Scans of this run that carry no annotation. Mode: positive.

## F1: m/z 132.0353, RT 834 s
[78.9997:17;79.9973:17;88.0048:100;89.0026:75;97.0101:9;98.0078:9;100.0145:7;111.0206:11;112.0184:9;115.9645:12;117.9599:9]

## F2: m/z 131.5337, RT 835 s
[78.9996:32;88.0049:100;97.0101:11;111.0205:11;115.9646:18]

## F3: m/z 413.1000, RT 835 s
[305.0323:27;317.0311:29;319.0473:16;321.0630:36;323.0431:30;331.0472:56;335.0418:42;339.0742:44;344.0791:30;347.0426:36;357.0378:76;362.0894:42;363.0373:32;367.0696:21;370.0583:71;372.0744:63;390.0847:100;413.1024:26]

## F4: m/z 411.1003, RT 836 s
[331.0265:10;333.0419:12;347.0576:44;350.0438:8;351.0518:9;365.0693:29;370.0741:100;388.0840:8;411.0994:11]

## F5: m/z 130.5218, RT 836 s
[64.8818:12;71.9487:11;76.0021:44;77.9994:24;81.9547:11;85.0075:100;87.0046:26;92.0361:10;108.0233:90;113.9639:16;126.9722:77]

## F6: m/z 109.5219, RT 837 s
[77.9994:100;87.0047:89]

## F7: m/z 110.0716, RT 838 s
[77.9994:100;87.0047:82;110.0718:4]

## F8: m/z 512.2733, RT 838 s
[157.0402:5;166.9457:12;194.9409:87;206.7715:5;212.9512:31;217.9568:100;219.9847:4;234.0008:4;235.9674:16;248.0160:5;258.9836:9;335.3603:6;363.9760:5;436.9406:5;508.7800:5]

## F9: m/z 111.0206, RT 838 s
[78.9997:38;88.0049:100;97.0100:9]

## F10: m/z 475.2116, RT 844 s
[71.0498:1;203.0706:2;335.1281:3;345.1125:2;357.1125:1;363.1219:2;387.1596:15;389.1378:8;399.1597:3;405.1700:17;417.1335:5;417.1684:1;425.1740:1;443.1846:3;445.1654:3;457.2012:17;460.1877:1;475.2118:100]

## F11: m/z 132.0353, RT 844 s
[78.9996:20;79.9973:13;88.0048:100;89.0025:78;97.0101:11;98.0078:13;100.0144:9;111.0206:12;112.0185:7;115.9644:17;117.9597:8]

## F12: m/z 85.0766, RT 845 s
[53.0673:5;58.0660:6;60.0071:5;68.0502:20;74.0570:5;85.0766:100]

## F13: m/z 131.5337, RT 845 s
[78.9996:34;79.0184:4;88.0048:100;97.0099:8;111.0208:4;115.9643:19]

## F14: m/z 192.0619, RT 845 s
[68.9829:5;72.0451:5;82.0144:6;96.9957:13;100.0249:5;110.0091:33;123.9647:8;128.0195:100;146.0299:11;151.0354:19]

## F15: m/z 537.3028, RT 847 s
[387.1595:11;389.1384:7;405.1701:12;417.1342:7;443.1853:7;445.2012:11;457.2015:7;473.1963:24;475.2118:100;501.1913:39;519.2020:87;537.3040:27]

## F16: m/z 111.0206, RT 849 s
[77.9995:6;78.9996:39;88.0048:100;97.0102:7]

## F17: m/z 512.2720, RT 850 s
[72.9683:4;116.0451:5;166.9458:8;194.9409:93;212.9511:26;215.9300:10;217.9569:100;219.9845:5;235.9670:13;258.9834:14;465.8148:5]

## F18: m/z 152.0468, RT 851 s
[78.9996:22;79.0184:6;88.0048:100;97.0101:13;100.0144:9;111.0206:61;115.9644:13;133.9748:9;138.9801:9]

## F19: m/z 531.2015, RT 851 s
[123.0054:2;215.8143:6;215.8281:3;254.7469:2;337.2137:2;401.1016:5;443.1499:3;470.1366:5;470.1715:3;471.1433:5;483.1434:5;485.1954:6;489.1545:6;495.1801:4;498.1667:11;513.1904:26;516.1783:3;531.2020:100]

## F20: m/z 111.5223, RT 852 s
[70.0657:5;78.9996:33;79.9973:17;88.0048:100;89.0026:71;97.0099:12]

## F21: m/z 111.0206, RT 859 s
[78.9996:22;88.0049:100;97.0100:8]

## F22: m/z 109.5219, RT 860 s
[77.9994:100;87.0046:83]

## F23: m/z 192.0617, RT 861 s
[68.9827:5;72.0450:6;82.0143:8;96.9956:16;100.0247:8;110.0091:33;118.9841:4;123.9645:11;128.0195:100;146.0302:9;150.0217:7;151.0354:21;169.0347:6]

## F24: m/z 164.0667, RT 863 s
[82.0145:44;100.0249:100;118.0353:27;123.0406:22;141.0511:8;146.0633:7]

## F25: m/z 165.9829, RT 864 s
[83.9303:5;84.0121:16;102.0223:28;115.9643:6;120.0326:12;125.0382:6;138.9568:5;142.9670:100;143.0485:5;165.9829:21]

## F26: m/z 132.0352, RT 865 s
[78.9996:17;79.9973:17;88.0048:100;89.0025:70;97.0099:13;98.0078:9;100.0145:6;111.0207:11;112.0183:14;115.9644:16;117.9597:12]

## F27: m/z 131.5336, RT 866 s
[78.9996:30;88.0048:100;97.0100:8;111.0205:6;115.9645:18]

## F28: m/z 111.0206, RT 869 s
[78.9996:39;88.0048:100;97.0099:5]

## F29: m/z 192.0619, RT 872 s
[72.0450:7;78.9853:5;82.0144:8;96.9957:12;100.0248:7;110.0091:35;118.9838:6;123.9646:7;128.0195:100;146.0301:10;150.0221:6;151.0353:20;169.0348:5]

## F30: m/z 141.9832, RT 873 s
[59.9310:7;97.0657:5;100.9572:11;118.9676:100;141.9834:17]

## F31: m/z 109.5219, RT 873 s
[77.9994:100;87.0046:82]

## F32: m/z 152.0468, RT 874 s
[78.9995:22;79.0184:4;88.0048:100;97.0100:12;100.0144:9;111.0206:65;115.9643:13;133.9748:8;138.9801:10]

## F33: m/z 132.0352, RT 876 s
[78.9996:26;79.9973:22;88.0048:100;89.0026:84;97.0101:12;98.0078:4;100.0144:7;111.0206:11;112.0184:5;115.9644:25;116.9723:6;117.9598:10]

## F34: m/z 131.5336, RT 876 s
[78.9996:31;88.0048:100;97.0101:11;111.0206:9;115.9643:18;116.9722:4]

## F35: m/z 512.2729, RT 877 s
[77.9172:6;153.0194:5;166.9456:18;176.9301:7;194.9407:100;212.9509:27;215.9268:11;215.9400:13;217.9567:85;219.9839:7;235.9673:12;258.9820:10;259.1323:5;320.7922:6;415.1965:7]

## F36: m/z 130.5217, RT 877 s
[50.9426:11;67.0524:12;67.9354:21;76.0020:51;77.9992:32;85.0074:100;87.0045:35;100.0874:12;108.0232:85;113.9638:12;126.9722:82;128.9514:17]

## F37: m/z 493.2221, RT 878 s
[63.0120:5;85.9347:5;203.0699:9;276.1854:6;363.1221:6;387.1590:39;396.2216:5;405.1688:39;457.2008:17;475.2115:100]

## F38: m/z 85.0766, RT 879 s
[58.0294:5;58.0658:13;68.0501:9;70.9576:3;85.0766:100]

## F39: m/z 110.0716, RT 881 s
[77.9994:100;87.0047:78;110.0719:5]

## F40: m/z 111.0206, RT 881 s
[78.9997:36;87.0046:7;88.0049:100;97.0100:7]

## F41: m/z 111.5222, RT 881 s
[70.0658:5;78.9996:20;79.9973:17;88.0048:100;89.0026:61;97.0101:16;98.0076:9]

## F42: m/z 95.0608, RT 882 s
[63.0233:37;67.0549:4;71.0297:9;72.0286:100]

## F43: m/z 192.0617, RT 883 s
[72.0451:9;78.9852:4;82.0144:6;96.9956:15;100.0249:5;110.0091:33;123.9646:6;128.0195:100;146.0299:10;150.0219:9;151.0353:20;169.0347:6]

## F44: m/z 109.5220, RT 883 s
[77.9994:100;87.0047:78]

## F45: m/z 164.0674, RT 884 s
[82.0145:41;100.0248:100;113.9641:5;118.0352:23;123.0406:18;141.0511:9;146.0632:8]

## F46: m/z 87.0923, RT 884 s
[59.0611:4;70.0658:47;87.0923:100]

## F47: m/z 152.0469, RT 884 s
[78.9996:22;88.0049:100;97.0101:14;100.0145:7;111.0206:62;115.9644:12;133.9749:8;138.9801:10]

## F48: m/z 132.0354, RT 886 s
[78.9996:21;79.9975:7;88.0049:100;89.0026:55;97.0101:16;98.0077:10;111.0208:10;112.0184:7;115.9644:13;116.9725:5;117.9596:5]

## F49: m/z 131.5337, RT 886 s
[78.9996:32;88.0049:100;97.0102:8;100.0146:5;111.0206:7;115.9644:18]

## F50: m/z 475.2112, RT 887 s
[71.0498:2;203.0703:3;335.1277:3;345.1117:3;363.1230:3;372.1364:1;377.1750:1;387.1592:22;389.1385:6;399.1230:1;399.1593:1;405.1699:23;417.1337:4;443.1852:3;445.1641:2;457.2012:13;460.1869:1;475.2117:100]

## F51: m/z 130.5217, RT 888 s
[52.0743:10;62.9946:10;66.9969:15;67.9356:19;72.0815:17;76.0023:32;77.9993:32;85.0075:87;87.0045:52;88.0102:23;90.8779:10;108.0233:100;110.0201:16;113.9638:15;126.9722:61;127.9720:14]

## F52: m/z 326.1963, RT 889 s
[121.0139:8;137.0086:21;153.0036:46;155.0192:18;171.0140:86;203.0916:5;219.0867:24;221.1026:32;233.9008:8;237.0974:75;243.8848:7;260.1133:6;261.8949:16;285.1700:14;303.1807:100;326.1964:4]

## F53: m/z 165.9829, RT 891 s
[68.0376:4;83.9303:5;84.0120:8;102.0224:30;115.9645:8;116.9722:6;120.0329:5;122.0237:5;124.9564:6;125.0378:6;142.9671:100;148.0600:4;151.0755:23;165.9828:21]

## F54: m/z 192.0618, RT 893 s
[72.0450:11;78.9853:8;82.0143:4;96.9958:21;100.0248:8;110.0091:29;118.9843:5;123.9647:8;128.0196:100;146.0299:15;150.0222:9;151.0355:22;168.9988:5;169.0352:7]

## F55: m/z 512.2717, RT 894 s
[51.0549:5;76.9700:7;155.8254:6;166.9458:14;176.9306:10;194.9409:94;212.9510:27;217.9568:100;219.9852:10;220.0891:9;228.0120:6;235.9675:13;258.9837:7;415.1980:8;471.1301:15]

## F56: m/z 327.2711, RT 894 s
[77.0061:61;95.0165:92;117.0370:5;118.0321:13;171.0138:6;217.8650:7;227.1614:4;234.9019:4;262.8950:6;275.0942:4;304.1818:8;309.2608:11;327.2715:100]

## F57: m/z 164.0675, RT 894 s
[82.0145:44;100.0249:100;113.9639:6;118.0353:28;123.0406:23;140.9724:5;141.0509:12;146.0634:11]

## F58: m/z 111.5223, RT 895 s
[70.0658:7;78.9995:16;79.9974:13;88.0049:100;89.0026:69;91.0063:4;97.0101:9;98.0077:8]

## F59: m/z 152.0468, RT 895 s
[69.9942:4;78.9996:25;88.0049:100;97.0101:13;100.0144:7;111.0207:66;115.9644:13;133.9749:9;138.9802:9]

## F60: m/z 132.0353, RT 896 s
[78.9996:20;79.9974:16;88.0049:100;89.0025:75;97.0100:11;98.0078:10;100.0145:5;111.0207:10;112.0183:6;115.9643:13;116.9723:5;117.9597:7]

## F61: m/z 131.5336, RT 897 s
[78.9996:34;88.0048:100;97.0101:7;111.0208:10;115.9643:15]

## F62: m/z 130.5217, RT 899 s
[72.0813:32;76.0021:36;76.8797:13;77.9995:26;82.0532:12;85.0075:100;87.0045:19;88.0102:17;98.0891:12;108.0233:51;110.0213:11;126.9720:62]

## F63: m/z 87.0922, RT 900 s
[59.0611:4;60.0450:3;70.0658:52;87.0923:100]

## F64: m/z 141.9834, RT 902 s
[59.9310:14;100.9573:8;118.9677:100;141.9834:15]

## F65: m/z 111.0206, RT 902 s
[70.0658:6;77.9994:8;78.9997:36;87.0045:5;88.0048:100;97.0099:11;98.9618:5]

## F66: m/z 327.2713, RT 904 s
[69.0705:4;77.0060:73;83.0861:4;95.0164:84;95.0861:4;97.1020:5;118.0322:15;137.8748:4;180.8665:4;220.1578:5;262.8947:5;269.0818:4;284.0640:5;285.1144:4;309.1077:4;309.2605:10;312.1350:6;327.2712:100]

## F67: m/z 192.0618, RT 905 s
[72.0450:9;78.9852:6;82.0144:8;96.9957:21;100.0248:9;110.0091:36;123.9647:5;128.0195:100;146.0299:10;150.0221:8;151.0356:21;169.0349:6]

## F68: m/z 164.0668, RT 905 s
[82.0144:46;100.0249:100;113.9640:7;118.0351:24;123.0407:24;141.0512:14;146.0634:9]

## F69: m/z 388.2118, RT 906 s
[116.0709:5;275.0786:9;300.1955:16;313.1671:7;316.1181:4;328.1908:44;331.1413:37;346.1649:100;356.1855:19;360.2163:8;370.3138:4;388.2113:10]

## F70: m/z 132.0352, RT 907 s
[78.9996:18;79.9974:11;88.0049:100;89.0025:61;97.0101:15;98.0079:10;100.0145:6;111.0208:6;112.0183:5;115.9644:12;117.9599:10]

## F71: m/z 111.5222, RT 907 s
[70.0658:12;78.9995:20;79.9973:19;88.0048:100;89.0025:58;97.0102:14;98.0078:10]

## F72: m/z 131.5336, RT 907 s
[78.9996:40;88.0048:100;97.0099:9;111.0205:6;115.9645:16;116.9724:6]

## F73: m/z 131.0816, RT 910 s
[78.9996:29;88.0049:100;97.0101:10;111.0208:9;115.9644:15]

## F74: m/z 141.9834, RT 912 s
[59.9310:7;100.9573:11;118.9678:100;141.9835:21]

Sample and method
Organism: Gossypium
MS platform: Q Exactive
Preparation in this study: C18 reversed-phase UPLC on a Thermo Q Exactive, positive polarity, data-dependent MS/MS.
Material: cotton leaves
Method: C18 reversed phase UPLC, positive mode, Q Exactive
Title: Massive Cotton pos gutcontent faeces
Repository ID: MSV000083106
